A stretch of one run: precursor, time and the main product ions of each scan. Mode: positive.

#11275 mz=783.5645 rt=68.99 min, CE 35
- MEDIUM: 766.0561, 751.2723, 749.5623, 697.4958, 667.4553, 653.4116, 646.9277, 621.2751, 572.5827, 564.8933, 523.2515, 473.1790, 455.1357, 371.1469, 289.1687, 283.2609, 240.1024
- STRONG: 759.1182, 747.3431, 691.7944, 535.4395, 529.0886, 519.1339, 503.5136, 403.2310, 270.9019
- VERY STRONG: 765.3945, 650.9597

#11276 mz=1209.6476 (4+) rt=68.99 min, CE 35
- WEAK: 1623.3829, 1572.6376, 1291.2878, 1247.3433, 654.9052
- MEDIUM: 1891.8341, 1756.6012, 1459.8253, 1427.0797, 1405.9340, 1393.7285, 1358.4578, 1355.3667, 1255.4697, 1055.0063, 1047.4617, 962.2146, 922.8435, 885.4384, 875.1470, 812.4672, 771.8558, 645.7633, 636.8617
- STRONG: 1476.3688, 1470.7238, 1469.9337
- VERY STRONG: 1261.3611

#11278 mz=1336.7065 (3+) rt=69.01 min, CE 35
- MEDIUM: 1749.3593, 1740.5553, 1477.9406, 1477.2953, 1368.9131, 1267.2114, 1265.9255, 1215.4087, 1173.3655, 1168.6379, 1167.2839, 1128.1747, 1072.9058, 1037.2010, 1011.8292, 817.7999, 772.4006, 771.2784
- STRONG: 1618.4825, 1617.0648, 1418.9861, 1036.0587
- VERY STRONG: 1617.7361, 1476.6681, 1475.7860, 1420.1260, 1370.8507, 1369.9655

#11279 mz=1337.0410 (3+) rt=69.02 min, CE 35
- MEDIUM: 1619.7904, 1617.4487, 1478.4847, 1418.6178, 1371.3086, 1268.2454, 1267.5350, 1266.3315, 1170.4022, 1167.0071, 1131.0784, 1128.1698, 1081.4585, 1078.7037, 1038.1272, 1036.1725, 772.9871, 770.9616, 624.1686
- STRONG: 1618.8529, 1475.7328, 1420.6726, 1419.6200, 1370.3806, 1369.5060
- VERY STRONG: 1618.1395, 1477.2750, 1476.5328

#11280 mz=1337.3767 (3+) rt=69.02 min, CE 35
- MEDIUM: 1570.5869, 1569.8878, 1478.2531, 1421.4878, 1372.3010, 1319.7787, 1268.3247, 1267.2666, 1217.9067, 1216.7808, 1168.7511, 1167.6772, 1128.8129, 1081.2886, 1055.6454, 1038.1019, 1037.2191, 1036.0664, 770.8921
- STRONG: 1618.0585, 1476.1425, 1420.7767, 1420.0299, 1371.5480
- VERY STRONG: 1619.2892, 1477.5620, 1476.7662, 1370.6243

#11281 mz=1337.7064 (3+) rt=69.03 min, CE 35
- WEAK: 1620.9891
- MEDIUM: 1816.2189, 1692.0507, 1619.7875, 1610.1431, 1421.6833, 1420.0223, 1372.2559, 1370.4530, 1269.2944, 1268.1801, 1266.0786, 1216.8556, 1187.4463, 1168.8989, 1128.9265, 1082.1978, 1056.5298, 1038.2034, 773.1359, 608.3857, 607.7335
- STRONG: 1477.9358, 1477.2507, 1476.5361, 1420.9280, 1371.3608
- VERY STRONG: 1618.6780

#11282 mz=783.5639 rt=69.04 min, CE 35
- MEDIUM: 766.4363, 736.4888, 724.7592, 663.8917, 651.7081, 643.4295, 621.3990, 577.7906, 563.6378, 534.9182, 520.9500, 382.9785, 363.0255, 353.2281, 327.7189, 295.1215
- STRONG: 765.7085, 720.9405, 709.1011, 635.3050, 633.3926, 630.5555, 403.3603, 271.3111
- VERY STRONG: 764.9770, 651.1012, 519.0760, 453.2582

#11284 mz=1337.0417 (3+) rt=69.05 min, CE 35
- WEAK: 1081.4318, 1072.8066, 1036.0698
- MEDIUM: 1749.2401, 1731.7512, 1619.4183, 1478.0864, 1268.1597, 1267.3339, 1266.3256, 1216.3846, 1215.2368, 1185.8098, 1168.2831, 1167.3945, 1038.3258, 1037.4426, 773.0148, 771.1888, 623.9515
- STRONG: 1617.7468, 1420.7239, 1371.1599
- VERY STRONG: 1618.5624, 1476.9823, 1476.0663, 1419.7720, 1370.1396

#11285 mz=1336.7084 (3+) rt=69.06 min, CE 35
- MEDIUM: 1620.5092, 1619.7157, 1576.4574, 1525.5819, 1477.5682, 1418.6605, 1370.1257, 1266.3126, 1215.5764, 1174.7445, 1166.9221, 1128.4080, 1122.2043, 1054.1575, 1037.1139, 1036.1896, 1007.1262, 624.2854, 606.4509, 572.1316
- STRONG: 1618.3940, 1476.7174, 1475.6042, 1420.2517, 1419.4825, 1370.9441, 1369.3677
- VERY STRONG: 1617.6663

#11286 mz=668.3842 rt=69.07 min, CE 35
- MEDIUM: 658.8605, 653.3420, 650.8635, 624.4459, 597.3692, 545.0408, 539.2219, 528.3796, 505.8502, 471.7842, 446.1026, 442.2200, 441.1296, 437.9526, 315.3073, 281.9429, 241.2434
- STRONG: 633.2993, 585.7432, 582.4781, 570.3120, 517.9717, 471.1609, 312.7090, 309.2223, 217.2624
- VERY STRONG: 650.0754, 326.9557

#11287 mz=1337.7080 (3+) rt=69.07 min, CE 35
- WEAK: 1570.1710, 1374.4572, 1372.3983, 1367.2517, 1270.5298, 1187.2209, 1167.5409, 1128.4484, 771.0144
- MEDIUM: 1619.9141, 1619.1676, 1609.9358, 1476.2782, 1371.7581, 1322.4524, 1269.0493, 1267.8950, 1215.7156, 1169.6302, 1081.8418, 1038.1206, 772.8697
- STRONG: 1618.5439, 1477.8727, 1421.4713, 1420.6272, 1370.9802
- VERY STRONG: 1477.1190

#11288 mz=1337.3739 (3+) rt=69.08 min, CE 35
- MEDIUM: 1750.3641, 1620.8748, 1609.3145, 1475.6016, 1421.3002, 1419.5696, 1371.8611, 1369.0569, 1269.1804, 1268.4421, 1266.2192, 1243.9962, 1216.1982, 1215.4989, 1039.3076, 1038.1006, 771.0571, 626.0712
- STRONG: 1619.4943, 1617.7177, 1477.1765, 1420.5289, 1369.9777, 1036.0156
- VERY STRONG: 1618.4659, 1477.8992, 1476.4559, 1371.0162

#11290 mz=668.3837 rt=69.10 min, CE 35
- MEDIUM: 648.6618, 638.9864, 634.1245, 632.4864, 624.3868, 622.4536, 614.4034, 603.3996, 588.3691, 580.3188, 567.4047, 555.2646, 536.0862, 534.0967, 492.2571, 477.9551, 471.8650, 466.3345, 446.1100, 330.1364, 312.2170, 294.0369, 287.1732
- STRONG: 650.8557, 633.2057, 471.1312, 327.1192
- VERY STRONG: 650.1040

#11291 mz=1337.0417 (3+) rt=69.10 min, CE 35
- MEDIUM: 1811.1322, 1420.5883, 1371.3889, 1321.9722, 1267.5397, 1266.1874, 1249.5613, 1248.4717, 1216.0034, 1214.7327, 1169.1730, 1167.2590, 1082.0569, 1056.0742, 1038.2185, 772.8663, 623.9744, 491.3033
- STRONG: 1419.6624, 1369.7957, 1268.2708, 1081.3269, 1036.1300
- VERY STRONG: 1618.6598, 1617.7227, 1476.9174, 1475.9399, 1370.6504

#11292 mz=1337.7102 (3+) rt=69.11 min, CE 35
- MEDIUM: 1633.8441, 1620.3010, 1510.7177, 1478.9689, 1476.1395, 1421.7308, 1420.0039, 1268.4906, 1266.2249, 1216.4906, 1171.2078, 1170.2596, 1167.3198, 1040.9197, 1037.9845, 1037.1334, 1035.5898, 772.6314, 744.7108, 626.1078, 606.4849
- STRONG: 1619.5883, 1618.5829, 1478.0415, 1420.7523, 1371.6587, 1370.7223
- VERY STRONG: 1477.1437

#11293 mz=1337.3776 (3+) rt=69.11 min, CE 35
- WEAK: 1620.3091, 1619.4923, 1571.0148, 1243.1125, 770.9294
- MEDIUM: 1609.9583, 1475.9454, 1419.8900, 1371.6633, 1369.5688, 1269.1534, 1268.2872, 1267.2749, 1151.5864, 1128.0532, 1081.2373, 1073.2780, 1056.0337, 1038.1381, 1037.1063, 1036.1489, 773.2006
- STRONG: 1618.6957, 1617.9779, 1477.7463, 1421.0079, 1370.8660
- VERY STRONG: 1476.8232

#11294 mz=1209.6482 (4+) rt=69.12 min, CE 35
- MEDIUM: 1930.1038, 1918.0966, 1483.6187, 1477.3408, 1403.8234, 1262.3083, 1254.4733, 1215.4585, 1183.1777, 1175.9050, 1174.8240, 1117.4773, 1047.2793, 992.2306, 885.9860, 868.3054, 774.4288, 658.7215, 627.3265, 410.4235
- STRONG: 1432.6173, 1355.9388, 1284.2229, 1238.0204, 1054.4026
- VERY STRONG: 1476.6012, 1427.5142, 1261.5054

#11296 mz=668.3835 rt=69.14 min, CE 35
- MEDIUM: 651.3062, 644.6633, 640.4754, 621.1924, 592.2100, 570.2581, 568.4666, 542.2940, 539.4496, 534.4786, 503.9271, 489.0075, 481.9010, 456.4242, 454.4871, 444.5175, 384.2396, 381.0471, 361.2602, 327.2009, 288.3283, 287.1299, 249.1405, 225.0965, 217.1300
- STRONG: 650.5657, 453.4758
- VERY STRONG: 633.2817

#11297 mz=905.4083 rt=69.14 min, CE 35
- WEAK: 887.3640, 869.2791, 851.2041, 833.4866, 785.3422, 780.6354, 767.3701, 746.4261, 741.5003, 708.4665, 653.8116, 636.3069, 602.3724
- MEDIUM: 725.3215, 654.4638, 620.2538
- VERY STRONG: 743.3378

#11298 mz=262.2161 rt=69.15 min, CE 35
- WEAK: 244.0029, 161.0670, 147.0762, 133.0835, 95.0475
- VERY STRONG: 203.1816

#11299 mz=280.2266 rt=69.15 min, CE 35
- WEAK: 238.2776, 234.1714, 225.8911, 217.0244, 208.1890, 205.2455, 194.1009, 183.9461, 161.0047, 147.1372, 122.0427, 108.9234, 99.8530, 96.1025
- MEDIUM: 265.0334, 264.1827, 262.8636, 252.1841, 249.1885, 239.0545, 236.2189, 222.1183, 207.2374, 205.9398, 165.0140, 128.1462
- STRONG: 203.2327
- VERY STRONG: 262.0449

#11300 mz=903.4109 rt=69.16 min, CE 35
- WEAK: 885.2451, 867.3474, 849.4507, 831.4395, 765.4496, 744.7166, 744.1033, 620.3131, 618.5183
- MEDIUM: 723.3120, 652.2861
- VERY STRONG: 741.3359

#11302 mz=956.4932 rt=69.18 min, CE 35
- WEAK: 938.2949, 902.4877, 884.4133, 836.4495, 818.3944, 759.3469, 687.4213, 653.3425
- MEDIUM: 920.4791, 776.3735, 705.4267, 671.3869
- VERY STRONG: 794.3456

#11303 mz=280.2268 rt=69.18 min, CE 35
- WEAK: 278.0367, 271.2794, 253.8570, 253.0924, 248.9601, 244.0898, 221.2300, 205.2267, 200.2175, 199.2416, 193.2080, 167.0526, 160.8631, 139.9799, 130.0704, 126.0629, 115.0033, 99.9429, 91.0002
- MEDIUM: 264.9852, 264.0161, 252.2678, 236.0920, 222.1999, 193.8621, 165.1801
- STRONG: 203.2413
- VERY STRONG: 262.0807

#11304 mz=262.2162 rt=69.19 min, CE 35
- WEAK: 244.1606, 160.9888, 147.0764
- VERY STRONG: 203.0993

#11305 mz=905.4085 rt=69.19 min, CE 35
- WEAK: 887.2514, 869.6454, 869.0440, 851.3276, 816.2941, 798.3935, 767.2585, 746.5990, 741.7218, 708.4246, 653.8157, 620.3773, 618.5910
- MEDIUM: 725.1823, 654.4843
- VERY STRONG: 743.2655

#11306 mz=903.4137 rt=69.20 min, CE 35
- WEAK: 885.3090, 867.3451, 849.4424, 765.3586, 744.4172, 634.4692, 620.4252, 619.7900, 618.3116, 602.3801
- MEDIUM: 723.3860, 652.3444
- VERY STRONG: 741.3011

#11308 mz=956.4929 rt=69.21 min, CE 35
- WEAK: 938.5351, 920.4218, 902.4896, 884.4337, 836.2150, 818.5096, 792.4210
- MEDIUM: 776.3786, 705.4651, 671.4073
- VERY STRONG: 794.3503

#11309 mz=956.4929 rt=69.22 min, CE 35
- WEAK: 939.5226, 885.6436, 837.2991, 819.4904, 776.5770, 705.3701, 671.3530, 654.2612
- MEDIUM: 921.4127, 903.4224, 794.4918, 777.4268, 706.3460, 672.4534
- VERY STRONG: 795.3886

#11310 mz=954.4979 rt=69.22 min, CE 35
- WEAK: 936.3284, 900.4719, 882.4400, 834.3999, 816.4178, 757.5848, 685.3716, 669.5446, 653.4630
- MEDIUM: 918.5109, 774.2963, 703.3345, 671.4080
- VERY STRONG: 792.3980

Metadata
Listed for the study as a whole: Petroselinum crispum, blank sample
Instrument: LTQ-FT (Thermo Fisher Scientific)
This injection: treatment: greenhouse grown, 34S labeled; cultivar: Paramount; organism: Petroselinum crispum; tissue: shoot
Study: LC-MS analysis of parsley
Accession: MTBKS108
